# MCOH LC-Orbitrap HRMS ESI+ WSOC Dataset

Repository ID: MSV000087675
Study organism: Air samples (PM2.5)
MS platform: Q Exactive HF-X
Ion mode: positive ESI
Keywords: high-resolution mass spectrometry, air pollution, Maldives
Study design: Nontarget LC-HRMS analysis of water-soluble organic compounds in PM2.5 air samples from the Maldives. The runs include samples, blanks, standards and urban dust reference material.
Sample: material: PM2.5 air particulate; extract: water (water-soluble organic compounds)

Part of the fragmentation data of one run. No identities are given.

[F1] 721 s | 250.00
- Large [over 40%]: 55.055 / 59.061 / 65.039 / 79.059 / 81.077 / 91.059 / 95.053 / 115.054
- Medium [10 to 40%]: 53.039 / 59.049 / 67.054 / 69.070 / 71.049 / 77.041 / 83.057 / 83.093 / 93.074 / 95.090 / 97.068 / 99.047 / 101.062 / 105.046 / 105.071 / 107.087 / 109.065 / 109.101 / 119.086 / 121.101 / 123.080 / 128.062 / 133.101 / 135.080 / 137.096 / 145.101 / 147.117 / 149.096

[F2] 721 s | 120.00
- Large [over 40%]: 55.055 / 58.065 / 59.073 / 60.045 / 65.039 / 67.054 / 79.059 / 81.077 / 91.059 / 98.988 / 105.071 / 108.082
- Medium [10 to 40%]: 50.015 / 51.023 / 53.003 / 53.039 / 55.018 / 57.034 / 58.029 / 62.929 / 69.034 / 69.070 / 77.041 / 83.057 / 93.062 / 93.074 / 95.053 / 95.090 / 96.049 / 100.079 / 103.057 / 105.046 / 110.060 / 118.086
- Small [up to 10%]: 57.070 / 63.023

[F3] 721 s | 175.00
- Large [over 40%]: 55.055 / 83.093 / 98.988
- Medium [10 to 40%]: 57.070 / 62.963 / 65.039 / 91.059 / 93.074 / 100.115
- Small [up to 10%]: 51.023 / 53.039 / 62.929 / 67.054 / 69.070 / 71.049 / 71.060 / 72.044 / 77.041 / 79.059 / 80.981 / 81.077 / 84.096 / 89.066 / 95.053 / 95.090 / 105.071 / 107.087 / 109.065 / 115.054 / 119.049 / 119.086 / 121.101 / 123.080 / 127.016 / 133.101 / 138.993

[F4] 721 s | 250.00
- Large [over 40%]: 53.039 / 55.055 / 59.061 / 65.039 / 79.059 / 91.059 / 95.053 / 107.087 / 115.054
- Medium [10 to 40%]: 59.049 / 67.054 / 69.070 / 71.049 / 72.044 / 77.041 / 81.077 / 83.057 / 83.093 / 85.072 / 93.074 / 95.090 / 97.068 / 99.047 / 101.062 / 105.046 / 105.071 / 109.065 / 109.101 / 119.086 / 121.101 / 123.080 / 128.062 / 131.085 / 133.101 / 137.096 / 149.096

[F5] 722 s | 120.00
- Large [over 40%]: 55.055 / 58.065 / 59.073 / 65.039 / 67.054 / 79.059 / 81.077 / 91.059 / 98.988 / 108.082
- Medium [10 to 40%]: 50.015 / 51.023 / 53.003 / 53.039 / 55.018 / 58.029 / 60.045 / 62.929 / 69.034 / 69.070 / 77.041 / 83.057 / 93.074 / 95.053 / 95.090 / 100.079 / 103.057 / 105.046 / 105.071 / 110.060 / 118.086
- Small [up to 10%]: 57.034 / 64.927 / 93.062 / 96.049 / 115.054

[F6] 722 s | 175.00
- Large [over 40%]: 55.055 / 83.093 / 98.988
- Medium [10 to 40%]: 57.070 / 62.963 / 65.039 / 81.077 / 91.059 / 93.074 / 100.115
- Small [up to 10%]: 51.023 / 53.003 / 53.039 / 62.929 / 67.054 / 69.070 / 71.060 / 72.044 / 77.041 / 79.059 / 80.981 / 84.096 / 89.066 / 95.053 / 95.090 / 97.068 / 105.071 / 107.087 / 109.065 / 115.054 / 118.086 / 119.049 / 119.086 / 121.101 / 133.101 / 138.993

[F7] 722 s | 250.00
- Large [over 40%]: 55.055 / 59.061 / 65.039 / 79.059 / 81.077 / 91.059 / 95.053 / 115.054
- Medium [10 to 40%]: 53.039 / 59.049 / 67.054 / 69.070 / 71.049 / 72.044 / 77.041 / 83.057 / 83.093 / 93.074 / 95.090 / 97.068 / 99.047 / 105.046 / 105.071 / 107.087 / 109.065 / 109.101 / 119.086 / 121.101 / 123.080 / 128.062 / 133.101 / 135.080 / 137.096 / 145.101 / 147.117 / 149.096

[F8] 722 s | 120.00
- Large [over 40%]: 55.055 / 58.065 / 59.073 / 60.045 / 65.039 / 67.054 / 79.059 / 81.077 / 91.059 / 98.988 / 105.071 / 108.082
- Medium [10 to 40%]: 50.015 / 51.023 / 53.003 / 53.039 / 55.018 / 57.034 / 58.029 / 62.929 / 69.034 / 69.070 / 77.041 / 93.074 / 95.053 / 95.090 / 100.079 / 103.057 / 105.046 / 110.060 / 118.086
- Small [up to 10%]: 64.927 / 71.049 / 83.057 / 93.062 / 115.054

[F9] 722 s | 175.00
- Large [over 40%]: 55.055 / 83.093 / 98.988 / 100.115
- Medium [10 to 40%]: 57.070 / 62.963 / 65.039 / 67.054 / 72.044 / 79.059 / 81.077 / 91.059 / 93.074 / 105.071 / 107.087 / 138.993
- Small [up to 10%]: 51.023 / 53.039 / 62.929 / 69.070 / 71.060 / 77.041 / 80.981 / 84.096 / 89.066 / 89.077 / 95.053 / 95.090 / 109.065 / 115.054 / 119.049 / 119.086 / 121.101 / 133.101 / 149.045 / 167.055

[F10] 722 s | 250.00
- Large [over 40%]: 55.055 / 59.061 / 65.039 / 79.059 / 81.077 / 91.059 / 95.053 / 115.054
- Medium [10 to 40%]: 53.039 / 59.049 / 67.054 / 69.070 / 71.049 / 72.044 / 77.041 / 83.057 / 83.093 / 85.072 / 88.082 / 93.074 / 95.090 / 97.068 / 99.047 / 105.046 / 105.071 / 107.087 / 109.065 / 109.101 / 114.091 / 119.086 / 121.101 / 123.080 / 128.062 / 133.101 / 145.101 / 149.096

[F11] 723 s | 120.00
- Large [over 40%]: 55.055 / 58.065 / 59.073 / 65.039 / 67.054 / 79.059 / 81.077 / 91.059 / 98.988 / 108.082
- Medium [10 to 40%]: 50.015 / 51.023 / 53.003 / 53.039 / 55.018 / 57.034 / 60.045 / 62.929 / 69.034 / 69.070 / 77.041 / 93.062 / 93.074 / 95.053 / 95.090 / 100.079 / 105.046 / 105.071 / 110.060 / 118.086
- Small [up to 10%]: 58.029 / 64.927 / 83.057 / 96.049 / 103.057 / 107.074

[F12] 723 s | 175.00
- Large [over 40%]: 55.055 / 83.093 / 98.988 / 100.115
- Medium [10 to 40%]: 53.039 / 57.070 / 62.963 / 65.039 / 67.054 / 72.044 / 79.059 / 81.077 / 91.059 / 93.074 / 95.053 / 95.090 / 105.071 / 107.087 / 149.045 / 167.055
- Small [up to 10%]: 51.023 / 69.070 / 77.041 / 80.981 / 84.096 / 89.066 / 89.077 / 97.068 / 109.065 / 115.054 / 118.086 / 119.049 / 119.086 / 121.101 / 133.101 / 138.993

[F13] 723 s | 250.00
- Large [over 40%]: 55.055 / 59.061 / 65.039 / 79.059 / 81.077 / 88.082 / 91.059 / 93.074 / 95.053 / 95.090 / 105.071 / 107.087 / 115.054 / 154.123
- Medium [10 to 40%]: 53.039 / 59.049 / 67.054 / 69.070 / 71.049 / 72.044 / 77.041 / 83.093 / 97.068 / 99.047 / 105.046 / 109.065 / 109.101 / 119.086 / 121.101 / 123.080 / 126.128 / 128.062 / 133.101 / 147.117 / 149.096 / 161.132

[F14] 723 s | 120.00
- Large [over 40%]: 55.055 / 58.065 / 59.073 / 65.039 / 67.054 / 79.059 / 81.077 / 91.059 / 105.071 / 108.082
- Medium [10 to 40%]: 50.015 / 51.023 / 53.003 / 53.039 / 55.018 / 57.034 / 58.029 / 60.045 / 62.929 / 69.034 / 69.070 / 77.041 / 93.062 / 93.074 / 95.053 / 95.090 / 98.988 / 100.079 / 105.046 / 110.060 / 118.086
- Small [up to 10%]: 63.023 / 64.927 / 71.049 / 103.057 / 115.054

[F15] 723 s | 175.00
- Large [over 40%]: 55.055 / 83.093 / 98.988 / 100.115
- Medium [10 to 40%]: 57.070 / 65.039 / 67.054 / 72.044 / 79.059 / 81.077 / 89.077 / 91.059 / 93.074 / 95.053 / 105.071 / 107.087 / 119.086 / 149.045 / 167.055
- Small [up to 10%]: 51.023 / 53.003 / 53.039 / 62.929 / 62.963 / 69.070 / 71.060 / 77.041 / 84.096 / 95.090 / 109.065 / 115.054 / 119.049 / 121.101 / 131.085 / 133.101 / 138.993

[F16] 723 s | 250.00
- Large [over 40%]: 59.061 / 88.082 / 91.059 / 154.123
- Medium [10 to 40%]: 53.039 / 55.055 / 56.050 / 59.049 / 65.039 / 67.054 / 70.065 / 72.044 / 77.041 / 79.059 / 81.077 / 83.093 / 93.074 / 95.053 / 95.090 / 97.068 / 98.100 / 99.047 / 99.108 / 105.046 / 105.071 / 107.087 / 109.065 / 109.101 / 115.054 / 119.086 / 121.101 / 123.080 / 126.128 / 128.062 / 133.101 / 161.132

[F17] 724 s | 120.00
- Large [over 40%]: 55.055 / 58.065 / 59.073 / 65.039 / 67.054 / 79.059 / 81.077 / 91.059 / 105.071 / 108.082
- Medium [10 to 40%]: 50.015 / 51.023 / 53.002 / 53.039 / 55.018 / 58.029 / 60.045 / 62.929 / 69.034 / 69.070 / 77.041 / 93.062 / 93.074 / 95.053 / 95.090 / 98.987 / 100.079 / 105.046 / 110.060 / 118.086
- Small [up to 10%]: 56.050 / 57.034 / 63.023 / 71.049 / 103.056 / 115.054

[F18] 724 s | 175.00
- Large [over 40%]: 55.055 / 72.044 / 83.093 / 98.988 / 100.115
- Medium [10 to 40%]: 53.039 / 57.070 / 65.039 / 67.054 / 79.059 / 81.077 / 89.077 / 91.059 / 93.074 / 95.053 / 105.071 / 107.087 / 119.086 / 149.045 / 167.055
- Small [up to 10%]: 51.023 / 62.929 / 62.963 / 69.070 / 71.060 / 77.041 / 84.096 / 95.090 / 109.065 / 115.054 / 117.070 / 119.049 / 121.101 / 131.086 / 133.101 / 138.993

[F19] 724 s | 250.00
- Large [over 40%]: 88.082 / 154.123
- Medium [10 to 40%]: 53.039 / 55.055 / 56.050 / 59.061 / 65.039 / 67.054 / 70.065 / 79.059 / 81.077 / 83.093 / 91.059 / 93.074 / 95.053 / 95.090 / 98.100 / 99.108 / 107.087 / 115.054 / 126.128
- Small [up to 10%]: 59.049 / 72.044 / 77.041 / 97.068 / 105.071 / 109.065 / 114.055 / 114.091 / 119.086 / 121.101 / 123.080 / 128.062 / 133.101 / 154.159 / 161.132

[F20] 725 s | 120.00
- Large [over 40%]: 55.055 / 58.065 / 65.039 / 67.054 / 79.059 / 81.077 / 91.059 / 105.071 / 108.082
- Medium [10 to 40%]: 50.015 / 51.023 / 53.003 / 53.039 / 55.018 / 56.050 / 58.029 / 59.073 / 60.045 / 62.929 / 69.034 / 69.070 / 77.041 / 83.093 / 93.062 / 93.074 / 95.053 / 95.090 / 98.988 / 100.079 / 103.057 / 105.046 / 110.060 / 118.086
- Small [up to 10%]: 57.034 / 71.049 / 115.054

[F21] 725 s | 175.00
- Large [over 40%]: 55.055 / 72.044 / 83.093 / 100.115
- Medium [10 to 40%]: 65.039 / 79.059 / 81.077 / 89.077 / 91.059 / 93.074 / 98.988 / 105.071 / 107.087 / 149.045 / 167.055
- Small [up to 10%]: 51.023 / 53.039 / 56.050 / 57.070 / 62.929 / 67.054 / 69.070 / 77.041 / 84.096 / 95.053 / 95.090 / 105.046 / 109.065 / 109.101 / 115.054 / 119.049 / 119.086 / 121.101 / 133.101 / 138.993 / 154.123

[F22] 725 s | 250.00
- Large [over 40%]: 88.082 / 154.123
- Medium [10 to 40%]: 55.055 / 56.050 / 59.061 / 70.065 / 79.059 / 83.093 / 91.059 / 98.100 / 99.108 / 126.128
- Small [up to 10%]: 53.039 / 65.039 / 67.054 / 72.044 / 77.041 / 81.077 / 89.085 / 93.074 / 95.053 / 95.090 / 97.068 / 105.071 / 107.087 / 109.065 / 114.055 / 114.091 / 115.054 / 119.086 / 121.101 / 123.080 / 154.159 / 155.126 / 161.132 / 213.160

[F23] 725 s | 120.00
- Large [over 40%]: 55.055 / 58.065 / 59.073 / 65.039 / 67.054 / 79.059 / 81.077 / 91.059 / 93.062 / 105.071 / 108.082
- Medium [10 to 40%]: 50.015 / 51.023 / 53.003 / 53.039 / 55.018 / 56.050 / 57.034 / 60.045 / 62.929 / 69.070 / 77.041 / 83.093 / 93.074 / 95.053 / 95.090 / 98.988 / 100.079 / 103.057 / 105.046 / 110.060 / 118.086
- Small [up to 10%]: 58.029 / 63.023 / 96.049 / 98.100

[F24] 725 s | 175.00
- Large [over 40%]: 55.055 / 72.044 / 83.093 / 89.077
- Medium [10 to 40%]: 81.077 / 91.059 / 93.074 / 98.988 / 100.115 / 149.045 / 167.055
- Small [up to 10%]: 51.023 / 53.003 / 53.039 / 56.050 / 57.070 / 65.039 / 67.054 / 69.070 / 71.060 / 77.041 / 79.059 / 84.096 / 95.053 / 95.090 / 97.068 / 105.071 / 107.087 / 109.065 / 115.054 / 119.049 / 119.086 / 133.101 / 138.993 / 154.123 / 171.149

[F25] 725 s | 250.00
- Large [over 40%]: 88.082 / 154.123
- Medium [10 to 40%]: 55.055 / 56.050 / 59.061 / 70.065 / 83.093 / 91.059 / 98.100 / 99.108 / 126.128
- Small [up to 10%]: 53.039 / 65.039 / 67.054 / 72.044 / 77.041 / 79.059 / 81.077 / 89.085 / 93.074 / 95.053 / 95.090 / 99.047 / 105.071 / 107.087 / 112.112 / 114.055 / 114.091 / 115.054 / 121.101 / 123.080 / 128.062 / 133.101 / 154.159 / 155.126 / 213.160

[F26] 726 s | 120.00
- Large [over 40%]: 55.055 / 58.065 / 65.039 / 67.054 / 79.059 / 81.077 / 91.059 / 93.062 / 105.071 / 108.082
- Medium [10 to 40%]: 50.015 / 51.023 / 53.003 / 53.039 / 56.050 / 58.029 / 59.073 / 60.045 / 62.929 / 69.034 / 69.070 / 77.041 / 83.093 / 93.074 / 95.053 / 95.090 / 98.100 / 98.988 / 100.079 / 105.046 / 118.086
- Small [up to 10%]: 55.018 / 57.034 / 63.023 / 71.049 / 110.060

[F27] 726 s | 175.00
- Large [over 40%]: 55.055 / 72.044 / 83.093 / 89.077
- Medium [10 to 40%]: 100.115
- Small [up to 10%]: 53.039 / 65.039 / 79.059 / 81.077 / 84.096 / 91.059 / 93.074 / 98.988 / 105.071 / 149.045 / 154.123 / 167.055 / 171.149

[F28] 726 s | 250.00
- Large [over 40%]: 88.082 / 154.123
- Medium [10 to 40%]: 55.055 / 56.050 / 59.061 / 70.065 / 83.093 / 91.059 / 98.100 / 99.108 / 126.128
- Small [up to 10%]: 53.039 / 65.039 / 67.054 / 72.044 / 77.041 / 79.059 / 81.077 / 89.085 / 93.074 / 95.053 / 95.090 / 105.071 / 107.087 / 112.112 / 114.055 / 114.091 / 115.054 / 119.086 / 121.101 / 123.080 / 127.131 / 133.101 / 154.159 / 155.126 / 213.160

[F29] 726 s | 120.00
- Large [over 40%]: 55.055 / 58.065 / 65.039 / 67.054 / 79.059 / 81.077 / 91.059 / 93.062 / 105.071 / 108.082
- Medium [10 to 40%]: 50.015 / 51.023 / 53.003 / 53.039 / 55.018 / 56.050 / 59.073 / 60.045 / 62.929 / 69.070 / 77.041 / 83.093 / 93.074 / 95.053 / 95.090 / 98.988 / 100.079 / 105.046 / 118.086
- Small [up to 10%]: 58.029 / 69.034 / 80.054 / 96.049 / 98.100 / 103.057 / 110.060

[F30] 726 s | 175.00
- Large [over 40%]: 72.044 / 83.093 / 89.077
- Medium [10 to 40%]: 55.055
- Small [up to 10%]: 73.048 / 100.115 / 171.149

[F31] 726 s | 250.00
- Large [over 40%]: 59.061 / 88.082 / 126.128 / 154.123
- Medium [10 to 40%]: 55.055 / 56.050 / 70.065 / 83.093 / 91.059 / 98.100 / 99.108
- Small [up to 10%]: 53.039 / 65.039 / 67.054 / 71.049 / 72.044 / 77.041 / 79.059 / 81.077 / 89.085 / 93.074 / 95.053 / 95.090 / 105.071 / 107.087 / 109.065 / 114.055 / 114.091 / 115.054 / 119.086 / 121.101 / 123.080 / 127.131 / 154.159 / 155.126 / 213.160

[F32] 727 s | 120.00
- Large [over 40%]: 55.055 / 58.065 / 59.073 / 65.039 / 67.054 / 79.059 / 81.077 / 91.059 / 93.062 / 105.071 / 108.082
- Medium [10 to 40%]: 50.015 / 51.023 / 53.003 / 53.039 / 55.018 / 56.050 / 58.029 / 60.045 / 62.929 / 69.034 / 69.070 / 77.041 / 83.093 / 93.074 / 95.053 / 95.090 / 98.988 / 100.079 / 103.057 / 105.046 / 118.086
- Small [up to 10%]: 57.034 / 80.054 / 98.100 / 110.060

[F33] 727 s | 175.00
- Large [over 40%]: 72.044 / 89.077
- Medium [10 to 40%]: 55.055 / 83.093
- Small [up to 10%]: 73.048 / 100.116 / 171.149

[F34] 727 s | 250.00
- Large [over 40%]: 56.050 / 59.061 / 88.082 / 126.128 / 154.123
- Medium [10 to 40%]: 55.055 / 70.065 / 79.059 / 83.093 / 91.059 / 98.100 / 99.108 / 154.159
- Small [up to 10%]: 53.039 / 65.039 / 67.054 / 71.049 / 72.044 / 77.041 / 81.077 / 93.074 / 95.053 / 95.090 / 105.046 / 105.071 / 107.087 / 109.065 / 114.055 / 114.091 / 115.054 / 119.086 / 121.101 / 123.080 / 137.096 / 155.126 / 213.160

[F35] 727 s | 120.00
- Large [over 40%]: 55.055 / 58.065 / 65.039 / 67.054 / 79.059 / 81.077 / 91.059 / 93.062 / 105.071 / 108.082
- Medium [10 to 40%]: 50.015 / 51.023 / 53.003 / 53.039 / 55.018 / 56.050 / 58.029 / 59.073 / 60.045 / 69.034 / 69.070 / 77.041 / 93.074 / 95.053 / 95.090 / 98.988 / 100.079 / 103.057 / 105.046 / 118.086
- Small [up to 10%]: 63.023 / 71.049 / 83.093 / 96.049 / 107.087 / 110.060

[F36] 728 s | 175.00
- Large [over 40%]: 72.044 / 89.077
- Medium [10 to 40%]: 55.055 / 83.093
- Small [up to 10%]: 73.048 / 171.149

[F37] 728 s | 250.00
- Large [over 40%]: 56.050 / 59.061 / 88.082 / 126.128 / 154.123
- Medium [10 to 40%]: 55.055 / 65.039 / 70.065 / 79.059 / 83.093 / 91.059 / 98.100 / 99.108 / 154.159 / 155.126
- Small [up to 10%]: 53.039 / 67.054 / 71.049 / 77.041 / 81.077 / 93.074 / 95.053 / 95.090 / 105.071 / 107.087 / 109.065 / 109.101 / 114.055 / 114.091 / 115.054 / 119.086 / 121.101 / 123.080 / 128.062 / 137.096 / 149.096

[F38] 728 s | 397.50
- Large [over 40%]: 59.061 / 171.149
- Medium [10 to 40%]: 55.055 / 72.044
- Small [up to 10%]: 67.054 / 79.059 / 81.077 / 91.059 / 93.074 / 95.053 / 105.071 / 172.153 / 243.170

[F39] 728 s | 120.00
- Large [over 40%]: 55.055 / 58.065 / 65.039 / 67.054 / 79.059 / 81.077 / 91.059 / 93.062 / 105.071 / 108.082
- Medium [10 to 40%]: 50.015 / 51.023 / 53.003 / 53.039 / 56.050 / 58.029 / 59.073 / 60.045 / 62.929 / 69.034 / 69.070 / 77.041 / 93.074 / 95.053 / 95.090 / 98.988 / 100.079 / 103.057 / 105.046 / 118.086
- Small [up to 10%]: 55.018 / 63.023 / 80.054 / 83.093 / 110.060 / 115.054

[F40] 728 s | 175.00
- Large [over 40%]: 72.044 / 89.077
- Medium [10 to 40%]: 55.055 / 83.093
- Small [up to 10%]: 171.149
